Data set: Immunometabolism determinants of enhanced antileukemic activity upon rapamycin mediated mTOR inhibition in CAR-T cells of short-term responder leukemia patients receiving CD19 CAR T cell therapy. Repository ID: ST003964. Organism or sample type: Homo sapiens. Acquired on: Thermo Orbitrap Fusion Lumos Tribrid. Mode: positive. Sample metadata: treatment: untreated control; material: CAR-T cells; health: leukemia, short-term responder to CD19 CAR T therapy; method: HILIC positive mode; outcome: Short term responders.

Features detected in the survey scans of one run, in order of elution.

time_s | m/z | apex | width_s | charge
282 | 300.2900 | 6.9e5 | 19 | -
282 | 107.0491 | 4.9e5 | 63 | -
282 | 168.1132 | 1.4e5 | 9 | -
282 | 192.1594 | 1.3e5 | 36 | -
283 | 99.0553 | 8.0e5 | 11 | -
284 | 814.6872 | 6.2e5 | 65 | -
284 | 143.0816 | 2.5e5 | 62 | -
285 | 121.9661 | 1.5e6 | 8 | -
285 | 144.9875 | 4.7e5 | 6 | -
285 | 146.9832 | 1.9e5 | 27 | -
285 | 146.9872 | 1.8e5 | 11 | -
285 | 373.0984 | 1.5e5 | 19 | -
285 | 282.2793 | 7.8e5 | 21 | -
286 | 100.0757 | 6.5e5 | 12 | -
286 | 136.0617 | 6.3e5 | 15 | -
286 | 160.1333 | 1.4e5 | 10 | -
287 | 854.5683 | 1.6e5 | 13 | -
288 | 861.6185 | 1.6e5 | 21 | -
289 | 790.5745 | 4.9e5 | 13 | -
289 | 355.0700 | 3.8e5 | 119 | -
291 | 100.0756 | 5.8e5 | 2 | -
291 | 858.5993 | 3.4e5 | 15 | 1
291 | 865.6495 | 1.5e5 | 17 | -
291 | 75.0997 | 5.2e5 | 15 | -
291 | 88.1121 | 1.8e5 | 70 | -
292 | 860.6142 | 3.3e5 | 18 | -
292 | 791.5776 | 2.8e5 | 10 | -
292 | 856.5839 | 2.6e5 | 13 | -
292 | 99.0553 | 9.6e5 | 11 | -
293 | 864.6456 | 2.4e5 | 21 | -
294 | 102.1307 | 9.0e5 | 30 | -
294 | 262.1916 | 1.4e5 | 38 | -
295 | 139.1229 | 7.4e5 | 4 | -
295 | 81.0447 | 7.2e5 | 9 | -
295 | 819.6087 | 2.0e5 | 25 | -
295 | 178.1227 | 1.7e5 | 16 | -
295 | 312.3628 | 1.5e5 | 10 | -
295 | 121.9661 | 1.3e6 | 5 | -
295 | 144.9881 | 4.3e5 | 13 | -
295 | 144.9889 | 3.7e5 | 37 | -
295 | 496.4209 | 1.3e5 | 45 | -
296 | 862.6296 | 2.9e5 | 20 | -
296 | 857.5870 | 1.8e5 | 6 | -
297 | 818.6053 | 3.5e5 | 27 | -
297 | 830.5692 | 2.6e5 | 10 | 1
297 | 866.6612 | 1.6e5 | 15 | -
298 | 100.0757 | 7.1e5 | 7 | -
298 | 106.0651 | 1.4e5 | 12 | -
298 | 99.0552 | 9.6e5 | 3 | -
298 | 103.1338 | 1.8e5 | 3 | -
299 | 795.6090 | 1.1e6 | 20 | -
299 | 833.5881 | 8.3e5 | 13 | -
299 | 820.6207 | 7.1e5 | 19 | 1
299 | 824.6516 | 3.4e5 | 19 | 1
299 | 823.6406 | 3.0e5 | 16 | -
299 | 804.5897 | 1.9e5 | 22 | -
299 | 806.6069 | 1.7e5 | 20 | 1
300 | 706.5922 | 2.8e5 | 63 | -
300 | 118.0862 | 1.4e5 | 16 | -
300 | 129.1023 | 1.4e5 | 10 | -
301 | 127.0865 | 7.0e5 | 12 | -
301 | 837.6188 | 1.2e6 | 20 | -
301 | 101.0598 | 1.4e5 | 16 | -
301 | 157.1335 | 1.3e5 | 56 | -
302 | 832.5847 | 1.5e6 | 15 | -
302 | 797.6246 | 1.5e6 | 16 | -
302 | 121.9661 | 1.2e6 | 4 | -
302 | 81.0447 | 8.0e5 | 9 | -
302 | 129.0658 | 3.7e5 | 54 | -
302 | 799.6389 | 3.1e5 | 27 | -
302 | 787.6682 | 2.4e5 | 83 | -
302 | 84.0637 | 1.6e5 | 27 | -
302 | 373.0986 | 1.5e5 | 7 | -
303 | 102.1231 | 3.0e5 | 3 | -
303 | 822.5992 | 3.5e5 | 12 | 1
304 | 99.0553 | 1.1e6 | 7 | -
304 | 822.6361 | 4.6e5 | 24 | -
304 | 89.8426 | 1.7e5 | 18 | -
305 | 838.6295 | 1.3e6 | 20 | 1
305 | 824.6142 | 2.5e5 | 18 | 1
305 | 841.6493 | 1.9e5 | 22 | -
305 | 635.5396 | 1.3e5 | 11 | -
306 | 144.9866 | 3.8e5 | 54 | -
306 | 109.0760 | 2.6e5 | 42 | -
306 | 148.1120 | 1.6e5 | 19 | -
306 | 103.9553 | 1.3e6 | 50 | -
307 | 840.6437 | 4.6e5 | 18 | -
307 | 115.1229 | 2.5e5 | 77 | -
307 | 121.9661 | 1.2e6 | 14 | -
307 | 551.6318 | 2.5e5 | 52 | -
307 | 356.0704 | 1.7e5 | 6 | -
307 | 230.2481 | 1.7e5 | 23 | -
308 | 792.5897 | 1.0e6 | 31 | 1
308 | 842.6618 | 4.4e5 | 15 | -
308 | 90.0665 | 2.0e5 | 18 | -
308 | 777.5620 | 1.3e6 | 15 | -
308 | 165.1386 | 1.6e5 | 19 | -
309 | 820.5827 | 1.3e5 | 15 | -
310 | 782.6042 | 3.3e5 | 12 | -
310 | 99.0552 | 9.6e5 | 2 | -
